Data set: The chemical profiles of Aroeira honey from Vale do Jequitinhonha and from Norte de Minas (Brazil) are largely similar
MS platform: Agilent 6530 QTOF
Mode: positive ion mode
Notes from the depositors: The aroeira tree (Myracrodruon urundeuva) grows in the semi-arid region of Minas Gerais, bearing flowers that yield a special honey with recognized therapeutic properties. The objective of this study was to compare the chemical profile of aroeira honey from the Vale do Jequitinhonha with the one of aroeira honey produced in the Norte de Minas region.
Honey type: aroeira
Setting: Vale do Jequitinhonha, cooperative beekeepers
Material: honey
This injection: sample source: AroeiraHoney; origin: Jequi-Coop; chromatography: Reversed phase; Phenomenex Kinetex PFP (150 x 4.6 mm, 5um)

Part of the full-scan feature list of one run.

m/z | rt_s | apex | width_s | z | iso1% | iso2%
146.097 | 328 | 1.9e3 | 3 | - | - | -
196.954 | 328 | 9.7e2 | 5 | - | - | -
109.029 | 329 | 1.1e3 | 14 | - | - | -
309.123 | 329 | 1.0e3 | 26 | - | - | -
114.951 | 329 | 1.0e3 | 13 | - | - | -
282.132 | 329 | 9.7e2 | 3 | - | - | -
244.942 | 329 | 2.1e3 | 47 | - | - | -
157.009 | 329 | 1.1e3 | 24 | - | - | -
456.208 | 330 | 2.0e3 | 21 | 1 | 25 | -
140.958 | 331 | 1.8e3 | 18 | - | - | -
308.111 | 331 | 9.3e2 | 7 | - | - | -
297.239 | 331 | 1.3e3 | 4 | - | - | -
353.302 | 332 | 1.0e3 | 8 | - | - | -
161.060 | 332 | 1.2e3 | 15 | - | - | -
405.128 | 332 | 1.1e3 | 6 | - | - | -
203.081 | 332 | 9.7e2 | 3 | - | - | -
105.034 | 332 | 9.3e2 | 17 | - | - | -
141.959 | 333 | 1.4e3 | 15 | - | - | -
263.104 | 333 | 1.1e3 | 9 | - | - | -
234.147 | 333 | 1.0e3 | 5 | - | - | -
236.150 | 333 | 1.0e3 | 8 | - | - | -
152.979 | 333 | 1.3e3 | 4 | - | - | -
306.081 | 333 | 1.2e3 | 5 | - | - | -
159.029 | 333 | 1.2e3 | 3 | - | - | -
412.218 | 333 | 1.2e3 | 8 | - | - | -
221.093 | 333 | 1.0e3 | 5 | - | - | -
136.061 | 333 | 9.9e2 | 5 | - | - | -
104.009 | 333 | 9.8e2 | 22 | - | - | -
126.968 | 333 | 9.3e2 | 8 | - | - | -
365.105 | 334 | 1.3e3 | 5 | - | - | -
265.024 | 334 | 1.2e3 | 15 | - | - | -
135.032 | 334 | 1.2e3 | 4 | - | - | -
110.035 | 334 | 1.0e3 | 8 | - | - | -
291.071 | 334 | 1.0e3 | 8 | - | - | -
149.056 | 335 | 1.5e3 | 5 | - | - | -
441.802 | 335 | 1.2e3 | 32 | - | - | -
107.069 | 335 | 1.0e3 | 5 | - | - | -
170.995 | 335 | 1.2e3 | 10 | - | - | -
229.156 | 336 | 1.4e3 | 14 | - | - | -
114.066 | 336 | 1.1e3 | 14 | - | - | -
279.161 | 337 | 1.3e3 | 11 | - | - | -
310.125 | 337 | 1.1e3 | 8 | - | - | -
162.104 | 337 | 3.0e3 | 6 | - | - | -
103.054 | 337 | 2.4e3 | 4 | - | - | -
219.048 | 337 | 1.2e3 | 16 | - | - | -
160.085 | 338 | 1.1e3 | 2 | - | - | -
243.940 | 338 | 9.3e2 | 10 | - | - | -
137.964 | 339 | 1.3e3 | 42 | - | - | -
113.964 | 339 | 3.2e3 | 5 | - | - | -
339.156 | 339 | 1.7e3 | 5 | - | - | -
109.102 | 339 | 1.1e3 | 11 | - | - | -
167.035 | 339 | 1.1e3 | 7 | - | - | -
365.108 | 340 | 1.5e3 | 31 | - | - | -
124.041 | 340 | 1.2e3 | 13 | - | - | -
105.037 | 340 | 9.8e2 | 6 | - | - | -
118.066 | 341 | 1.3e3 | 7 | - | - | -
152.982 | 341 | 1.3e3 | 6 | - | - | -
188.881 | 341 | 1.0e3 | 6 | - | - | -
229.061 | 341 | 1.3e3 | 4 | - | - | -
136.064 | 341 | 1.0e3 | 3 | - | - | -
170.997 | 341 | 9.8e2 | 7 | - | - | -
102.128 | 342 | 3.0e3 | 37 | - | - | -
121.030 | 342 | 2.1e3 | 18 | - | - | -
166.959 | 343 | 1.7e3 | 13 | - | - | -
320.114 | 343 | 1.4e3 | 9 | - | - | -
209.093 | 343 | 9.8e2 | 12 | - | - | -
130.065 | 344 | 1.6e3 | 5 | - | - | -
129.103 | 344 | 1.1e3 | 9 | - | - | -
329.171 | 344 | 9.9e2 | 6 | - | - | -
150.114 | 344 | 1.0e3 | 8 | - | - | -
162.131 | 344 | 1.0e3 | 8 | - | - | -
371.144 | 344 | 9.3e2 | 6 | - | - | -
231.078 | 345 | 1.8e3 | 7 | - | - | -
175.086 | 345 | 1.0e3 | 5 | - | - | -
240.943 | 345 | 3.1e3 | 165 | - | - | -
116.932 | 345 | 1.5e3 | 27 | - | - | -
124.038 | 346 | 1.1e3 | 4 | - | - | -
316.996 | 346 | 1.0e3 | 30 | - | - | -
154.974 | 346 | 9.5e2 | 16 | - | - | -
154.905 | 346 | 9.2e2 | 11 | - | - | -
128.951 | 346 | 2.8e3 | 67 | - | - | -
478.389 | 346 | 1.7e3 | 6 | 1 | 36 | -
366.264 | 346 | 9.6e2 | 4 | - | - | -
133.929 | 347 | 1.7e3 | 4 | - | - | -
382.148 | 347 | 1.4e3 | 33 | - | - | -
233.158 | 348 | 3.6e3 | 26 | - | - | -
251.169 | 348 | 1.7e3 | 19 | - | - | -
158.154 | 348 | 9.9e2 | 8 | - | - | -
140.957 | 349 | 1.6e3 | 50 | - | - | -
441.805 | 349 | 1.1e3 | 14 | - | - | -
254.139 | 350 | 1.4e3 | 4 | - | - | -
161.061 | 350 | 1.2e3 | 4 | - | - | -
299.115 | 350 | 1.1e3 | 5 | - | - | -
134.894 | 350 | 2.1e3 | 24 | - | - | -
445.798 | 350 | 1.2e3 | 34 | - | - | -
122.947 | 350 | 1.0e3 | 10 | - | - | -
140.071 | 351 | 3.7e3 | 4 | - | - | -
170.996 | 351 | 1.2e3 | 14 | - | - | -
279.162 | 351 | 9.5e2 | 7 | - | - | -
127.073 | 352 | 1.4e3 | 10 | - | - | -
166.962 | 352 | 1.4e3 | 3 | - | - | -
241.107 | 352 | 1.1e3 | 6 | - | - | -
120.907 | 352 | 9.9e2 | 11 | - | - | -
100.957 | 352 | 1.8e3 | 9 | - | - | -
322.130 | 354 | 2.2e3 | 5 | - | - | -
152.981 | 354 | 1.7e3 | 24 | - | - | -
175.921 | 355 | 1.3e3 | 11 | - | - | -
412.218 | 355 | 1.2e3 | 16 | - | - | -
399.141 | 355 | 1.2e3 | 5 | - | - | -
154.978 | 355 | 1.1e3 | 4 | - | - | -
114.949 | 355 | 1.0e3 | 14 | - | - | -
543.182 | 355 | 2.3e3 | 4 | 1 | 34 | -
265.027 | 355 | 1.2e3 | 3 | - | - | -
120.081 | 356 | 1.4e3 | 14 | - | - | -
216.124 | 356 | 1.1e3 | 23 | - | - | -
339.156 | 356 | 2.2e3 | 4 | - | - | -
130.065 | 356 | 1.7e3 | 6 | - | - | -
132.044 | 356 | 1.4e3 | 4 | - | - | -
152.061 | 356 | 1.2e3 | 4 | - | - | -
132.080 | 356 | 1.1e3 | 6 | - | - | -
263.092 | 357 | 1.6e3 | 5 | - | - | -
351.124 | 357 | 1.1e3 | 4 | - | - | -
177.101 | 357 | 1.2e3 | 5 | - | - | -
126.949 | 357 | 9.7e2 | 11 | - | - | -
234.150 | 358 | 1.4e3 | 36 | - | - | -
297.241 | 358 | 1.2e3 | 15 | - | - | -
232.201 | 358 | 1.1e3 | 6 | - | - | -
121.103 | 358 | 1.0e3 | 4 | - | - | -
152.057 | 358 | 9.9e2 | 7 | - | - | -
113.059 | 359 | 1.1e3 | 6 | - | - | -
122.055 | 359 | 1.0e3 | 20 | - | - | -
219.048 | 359 | 9.5e2 | 15 | - | - | -
310.130 | 359 | 9.5e2 | 23 | - | - | -
217.105 | 360 | 9.9e2 | 9 | - | - | -
122.967 | 360 | 1.7e3 | 10 | - | - | -
279.158 | 361 | 1.4e3 | 21 | - | - | -
309.124 | 361 | 1.2e3 | 13 | - | - | -
353.173 | 361 | 1.0e3 | 6 | - | - | -
414.272 | 361 | 1.0e3 | 7 | - | - | -
124.040 | 361 | 9.7e2 | 6 | - | - | -
123.080 | 362 | 9.3e2 | 20 | - | - | -
121.030 | 363 | 2.0e3 | 7 | - | - | -
141.003 | 363 | 1.6e3 | 39 | - | - | -
251.170 | 363 | 1.4e3 | 7 | - | - | -
303.152 | 363 | 1.0e3 | 7 | - | - | -
166.959 | 364 | 1.3e3 | 20 | - | - | -
116.070 | 364 | 1.2e3 | 4 | - | - | -
365.105 | 364 | 1.2e3 | 9 | - | - | -
382.147 | 365 | 1.3e3 | 21 | - | - | -
316.991 | 365 | 1.1e3 | 3 | - | - | -
391.284 | 365 | 2.2e3 | 4 | - | - | -
308.118 | 365 | 9.5e2 | 6 | - | - | -
511.193 | 366 | 2.1e3 | 5 | - | - | -
493.182 | 366 | 1.1e3 | 4 | - | - | -
193.930 | 367 | 1.4e3 | 3 | - | - | -
308.113 | 367 | 1.4e3 | 3 | - | - | -
207.033 | 367 | 1.2e3 | 31 | - | - | -
136.985 | 367 | 9.4e2 | 5 | - | - | -
149.059 | 367 | 1.6e3 | 3 | - | - | -
391.286 | 369 | 2.1e3 | 12 | - | - | -
273.185 | 369 | 1.8e3 | 11 | - | - | -
279.161 | 369 | 1.7e3 | 11 | - | - | -
105.034 | 369 | 1.2e3 | 7 | - | - | -
150.114 | 369 | 9.4e2 | 10 | - | - | -
297.240 | 369 | 2.7e3 | 8 | 1 | 26 | -
329.173 | 369 | 2.4e3 | 8 | - | - | -
315.158 | 369 | 2.3e3 | 8 | - | - | -
109.945 | 369 | 1.3e3 | 3 | - | - | -
579.292 | 369 | 1.1e3 | 3 | - | - | -
261.045 | 369 | 9.5e2 | 19 | - | - | -
179.071 | 369 | 9.4e2 | 6 | - | - | -
393.297 | 370 | 2.1e3 | 8 | - | - | -
109.102 | 370 | 1.4e3 | 10 | - | - | -
265.027 | 370 | 1.3e3 | 2 | - | - | -
129.056 | 370 | 1.1e3 | 5 | - | - | -
107.085 | 370 | 9.7e2 | 7 | - | - | -
121.030 | 370 | 3.3e3 | 6 | - | - | -
161.060 | 370 | 2.0e3 | 11 | - | - | -
137.965 | 370 | 1.4e3 | 6 | - | - | -
180.103 | 370 | 1.2e3 | 6 | - | - | -
120.907 | 370 | 1.0e3 | 10 | - | - | -
120.083 | 370 | 1.0e3 | 4 | - | - | -
313.177 | 370 | 9.7e2 | 8 | - | - | -
382.152 | 370 | 9.7e2 | 4 | - | - | -
347.123 | 371 | 1.3e3 | 4 | - | - | -
282.120 | 371 | 1.3e3 | 5 | - | - | -
167.034 | 371 | 1.2e3 | 13 | - | - | -
273.181 | 371 | 1.2e3 | 7 | - | - | -
490.192 | 371 | 2.4e3 | 8 | 1 | 30 | -
441.802 | 371 | 1.1e3 | 25 | - | - | -
445.792 | 371 | 9.8e2 | 5 | - | - | -
365.135 | 372 | 2.1e3 | 5 | - | - | -
414.270 | 372 | 1.5e3 | 11 | - | - | -
154.973 | 372 | 9.6e2 | 4 | - | - | -
437.163 | 372 | 1.8e3 | 4 | - | - | -
316.993 | 372 | 9.9e2 | 5 | - | - | -
114.949 | 372 | 9.7e2 | 11 | - | - | -
142.907 | 372 | 9.5e2 | 5 | - | - | -
216.978 | 373 | 1.0e3 | 19 | - | - | -
173.072 | 373 | 3.2e3 | 5 | - | - | -
135.044 | 373 | 1.8e3 | 29 | - | - | -
100.957 | 373 | 1.8e3 | 17 | - | - | -
339.159 | 373 | 1.1e3 | 4 | - | - | -
194.118 | 374 | 2.9e3 | 24 | - | - | -
333.105 | 374 | 1.2e3 | 3 | - | - | -
441.805 | 374 | 9.3e2 | 19 | - | - | -
351.120 | 374 | 2.7e3 | 4 | - | - | -
195.120 | 374 | 1.0e3 | 12 | - | - | -
107.049 | 375 | 1.2e3 | 9 | - | - | -
149.060 | 375 | 1.7e3 | 8 | - | - | -
166.086 | 375 | 1.7e3 | 5 | - | - | -
244.097 | 375 | 1.6e3 | 5 | - | - | -
122.965 | 375 | 1.5e3 | 6 | - | - | -
129.054 | 375 | 1.1e3 | 2 | - | - | -
274.110 | 376 | 1.6e3 | 5 | - | - | -
246.115 | 376 | 2.6e3 | 6 | - | - | -
220.097 | 376 | 1.6e3 | 5 | - | - | -
174.090 | 376 | 1.5e3 | 5 | - | - | -
274.106 | 376 | 1.3e3 | 4 | - | - | -
234.150 | 377 | 1.5e3 | 25 | - | - | -
382.152 | 377 | 1.1e3 | 3 | - | - | -
136.074 | 377 | 1.1e3 | 8 | - | - | -
353.303 | 377 | 9.3e2 | 30 | - | - | -
132.081 | 378 | 2.6e3 | 6 | - | - | -
323.124 | 378 | 1.8e3 | 4 | - | - | -
282.135 | 378 | 1.4e3 | 7 | - | - | -
414.270 | 378 | 1.1e3 | 15 | - | - | -
223.063 | 378 | 1.1e3 | 9 | - | - | -
127.076 | 378 | 9.8e2 | 7 | - | - | -
329.171 | 379 | 1.7e3 | 5 | - | - | -
141.959 | 379 | 1.4e3 | 49 | - | - | -
339.154 | 380 | 1.2e3 | 4 | - | - | -
339.158 | 380 | 2.2e3 | 5 | - | - | -
159.092 | 380 | 1.3e3 | 6 | - | - | -
122.055 | 380 | 1.2e3 | 14 | - | - | -
134.941 | 380 | 1.1e3 | 11 | - | - | -
127.073 | 380 | 9.6e2 | 10 | - | - | -
126.968 | 381 | 1.4e3 | 42 | - | - | -
166.959 | 381 | 1.2e3 | 23 | - | - | -
232.136 | 382 | 3.4e3 | 7 | - | - | -
122.969 | 382 | 1.5e3 | 34 | - | - | -
161.061 | 382 | 1.3e3 | 7 | - | - | -
196.132 | 382 | 1.0e3 | 4 | - | - | -
110.073 | 382 | 9.7e2 | 5 | - | - | -
243.941 | 382 | 9.5e2 | 17 | - | - | -
219.048 | 382 | 9.3e2 | 13 | - | - | -
409.198 | 383 | 3.1e3 | 4 | 1 | 26 | -
152.981 | 383 | 1.7e3 | 34 | - | - | -
193.929 | 383 | 1.3e3 | 14 | - | - | -
124.040 | 383 | 1.1e3 | 10 | - | - | -
217.108 | 383 | 1.0e3 | 7 | - | - | -
282.132 | 383 | 1.2e3 | 8 | - | - | -
207.032 | 385 | 1.1e3 | 7 | - | - | -
244.944 | 385 | 1.6e3 | 5 | - | - | -
273.182 | 385 | 1.0e3 | 8 | - | - | -
382.145 | 385 | 1.0e3 | 3 | - | - | -
133.928 | 386 | 2.1e3 | 60 | - | - | -
141.003 | 386 | 1.3e3 | 11 | - | - | -
393.296 | 386 | 9.9e2 | 11 | - | - | -
158.061 | 386 | 1.6e3 | 4 | - | - | -
178.123 | 386 | 1.4e3 | 11 | - | - | -
315.156 | 386 | 9.5e2 | 15 | - | - | -
244.942 | 387 | 2.1e3 | 128 | - | - | -
445.794 | 388 | 1.1e3 | 6 | - | - | -
265.024 | 389 | 1.5e3 | 23 | - | - | -
136.074 | 389 | 1.5e3 | 6 | - | - | -
652.245 | 390 | 2.1e3 | 8 | 1 | 39 | -
146.061 | 390 | 1.1e3 | 6 | - | - | -
217.106 | 390 | 1.9e3 | 5 | - | - | -
232.097 | 390 | 1.1e3 | 13 | - | - | -
386.085 | 390 | 1.1e3 | 4 | - | - | -
162.073 | 391 | 1.6e3 | 5 | - | - | -
218.080 | 391 | 1.3e3 | 5 | - | - | -
234.149 | 391 | 9.9e2 | 7 | - | - | -
178.124 | 391 | 1.9e3 | 6 | - | - | -
402.064 | 391 | 1.8e3 | 8 | 1 | 33 | -
143.059 | 391 | 1.5e3 | 9 | - | - | -
546.153 | 391 | 1.1e3 | 5 | - | - | -
170.998 | 391 | 9.5e2 | 6 | - | - | -
274.107 | 392 | 1.8e3 | 8 | - | - | -
174.091 | 392 | 1.1e3 | 13 | - | - | -
190.089 | 392 | 9.5e2 | 7 | - | - | -
107.071 | 392 | 9.3e2 | 15 | - | - | -
144.080 | 392 | 1.8e3 | 16 | - | - | -
150.092 | 392 | 1.7e3 | 14 | - | - | -
424.046 | 392 | 1.3e3 | 6 | - | - | -
388.080 | 392 | 1.3e3 | 8 | - | - | -
140.958 | 392 | 1.3e3 | 7 | - | - | -
228.103 | 393 | 1.4e3 | 7 | - | - | -
204.103 | 393 | 1.0e3 | 8 | - | - | -
293.175 | 393 | 1.0e3 | 6 | - | - | -
700.238 | 393 | 1.0e3 | 4 | - | - | -
162.091 | 394 | 3.5e3 | 11 | - | - | -
244.097 | 394 | 1.8e3 | 8 | - | - | -
109.029 | 394 | 1.5e3 | 5 | - | - | -
280.122 | 394 | 1.1e3 | 5 | - | - | -
145.052 | 394 | 9.3e2 | 10 | - | - | -
418.036 | 395 | 2.1e3 | 6 | - | - | -
412.092 | 395 | 1.3e3 | 8 | - | - | -
230.082 | 395 | 1.2e3 | 4 | - | - | -
127.039 | 395 | 2.6e3 | 9 | - | - | -
709.191 | 395 | 1.6e3 | 9 | 1 | 44 | 35
204.100 | 395 | 1.0e3 | 9 | - | - | -
464.064 | 396 | 2.2e3 | 14 | - | - | -
276.055 | 396 | 1.6e3 | 11 | - | - | -
222.112 | 396 | 1.6e3 | 6 | - | - | -
715.200 | 396 | 1.1e3 | 11 | - | - | -
293.180 | 396 | 1.1e3 | 7 | - | - | -
236.092 | 396 | 1.1e3 | 5 | - | - | -
382.059 | 396 | 2.2e3 | 9 | 1 | 25 | -
268.119 | 396 | 1.6e3 | 5 | - | - | -
230.078 | 396 | 1.5e3 | 10 | - | - | -
405.172 | 396 | 1.3e3 | 9 | - | - | -
753.152 | 396 | 1.2e3 | 3 | - | - | -
286.031 | 396 | 1.1e3 | 5 | - | - | -
699.231 | 397 | 2.0e3 | 10 | 1 | 51 | -
501.158 | 397 | 1.7e3 | 9 | - | - | -
421.063 | 397 | 1.5e3 | 5 | - | - | -
731.171 | 397 | 1.4e3 | 10 | 1 | 39 | 35
547.142 | 397 | 1.2e3 | 4 | - | - | -
331.100 | 397 | 1.2e3 | 4 | - | - | -
387.163 | 397 | 1.1e3 | 6 | - | - | -
454.174 | 397 | 9.4e2 | 11 | - | - | -
341.121 | 397 | 9.3e2 | 4 | - | - | -
250.039 | 397 | 1.8e3 | 5 | - | - | -
677.238 | 397 | 1.2e3 | 7 | - | - | -
752.155 | 397 | 1.0e3 | 6 | - | - | -
693.218 | 398 | 3.6e3 | 9 | 1 | 41 | -
255.983 | 398 | 3.5e3 | 5 | 1 | 12 | 42
302.010 | 398 | 3.5e3 | 6 | - | - | -
385.085 | 398 | 3.4e3 | 3 | 1 | 28 | 29
391.096 | 398 | 2.4e3 | 6 | - | - | -
518.215 | 398 | 2.4e3 | 4 | 1 | 50 | -
539.157 | 398 | 2.0e3 | 4 | - | - | -
701.214 | 398 | 1.9e3 | 5 | - | - | -
542.188 | 398 | 1.7e3 | 4 | - | - | -
556.172 | 398 | 1.7e3 | 4 | - | - | -
117.059 | 398 | 1.6e3 | 5 | - | - | -
572.140 | 398 | 1.5e3 | 3 | - | - | -
578.157 | 398 | 1.3e3 | 4 | - | - | -
723.195 | 398 | 1.3e3 | 4 | - | - | -
569.118 | 398 | 1.2e3 | 6 | - | - | -
517.178 | 398 | 1.1e3 | 5 | - | - | -
314.101 | 398 | 1.1e3 | 7 | - | - | -
397.109 | 398 | 9.7e2 | 4 | - | - | -
353.134 | 398 | 3.1e3 | 4 | - | - | -
528.146 | 398 | 2.5e3 | 9 | - | - | -
407.068 | 398 | 1.6e3 | 5 | - | - | -
499.165 | 398 | 1.5e3 | 5 | - | - | -
515.187 | 398 | 1.5e3 | 6 | - | - | -
549.169 | 398 | 1.4e3 | 6 | - | - | -
540.165 | 398 | 1.3e3 | 4 | - | - | -
375.125 | 398 | 1.3e3 | 3 | - | - | -
517.185 | 398 | 1.1e3 | 5 | - | - | -
101.039 | 398 | 1.1e3 | 5 | - | - | -
544.114 | 398 | 1.1e3 | 5 | - | - | -
550.170 | 398 | 1.0e3 | 4 | - | - | -
323.990 | 398 | 9.9e2 | 5 | - | - | -
275.075 | 398 | 9.8e2 | 4 | - | - | -
855.270 | 398 | 9.7e2 | 7 | - | - | -
339.106 | 399 | 2.9e3 | 6 | - | - | -
368.096 | 399 | 1.6e3 | 9 | - | - | -
467.090 | 399 | 1.5e3 | 4 | - | - | -
234.062 | 399 | 1.3e3 | 4 | - | - | -
418.037 | 399 | 1.2e3 | 7 | - | - | -
546.136 | 399 | 1.0e3 | 4 | - | - | -
367.098 | 399 | 2.9e3 | 12 | - | - | -
317.984 | 399 | 1.4e3 | 6 | - | - | -
392.094 | 399 | 1.0e3 | 7 | - | - | -
117.057 | 400 | 1.5e3 | 7 | - | - | -
250.042 | 400 | 1.5e3 | 3 | - | - | -
554.149 | 400 | 1.1e3 | 6 | - | - | -
365.106 | 400 | 3.2e3 | 10 | - | - | -
264.055 | 401 | 1.6e3 | 6 | - | - | -
514.176 | 401 | 1.2e3 | 3 | - | - | -
321.145 | 402 | 1.8e3 | 6 | - | - | -
140.957 | 402 | 1.5e3 | 30 | - | - | -
279.160 | 402 | 1.3e3 | 15 | - | - | -
243.943 | 402 | 9.8e2 | 8 | - | - | -
138.963 | 403 | 1.6e3 | 11 | - | - | -
162.072 | 403 | 1.1e3 | 9 | - | - | -
138.965 | 403 | 1.2e3 | 5 | - | - | -
170.996 | 404 | 1.2e3 | 28 | - | - | -
529.209 | 404 | 1.0e3 | 5 | - | - | -
202.107 | 404 | 2.0e3 | 4 | - | - | -
122.971 | 404 | 1.1e3 | 6 | - | - | -
184.096 | 405 | 1.6e3 | 5 | - | - | -
297.239 | 405 | 1.5e3 | 5 | - | - | -
283.134 | 405 | 1.2e3 | 7 | - | - | -
156.138 | 405 | 1.1e3 | 5 | - | - | -
207.033 | 405 | 9.9e2 | 27 | - | - | -
382.148 | 405 | 1.7e3 | 3 | - | - | -
108.080 | 405 | 1.3e3 | 9 | - | - | -
389.179 | 406 | 3.9e3 | 5 | 1 | 24 | -
133.928 | 407 | 1.7e3 | 17 | - | - | -
365.108 | 407 | 1.5e3 | 7 | - | - | -
265.024 | 407 | 1.2e3 | 10 | - | - | -
241.944 | 407 | 2.5e3 | 82 | - | - | -
446.203 | 407 | 1.2e3 | 4 | - | - | -
129.102 | 407 | 9.8e2 | 5 | - | - | -
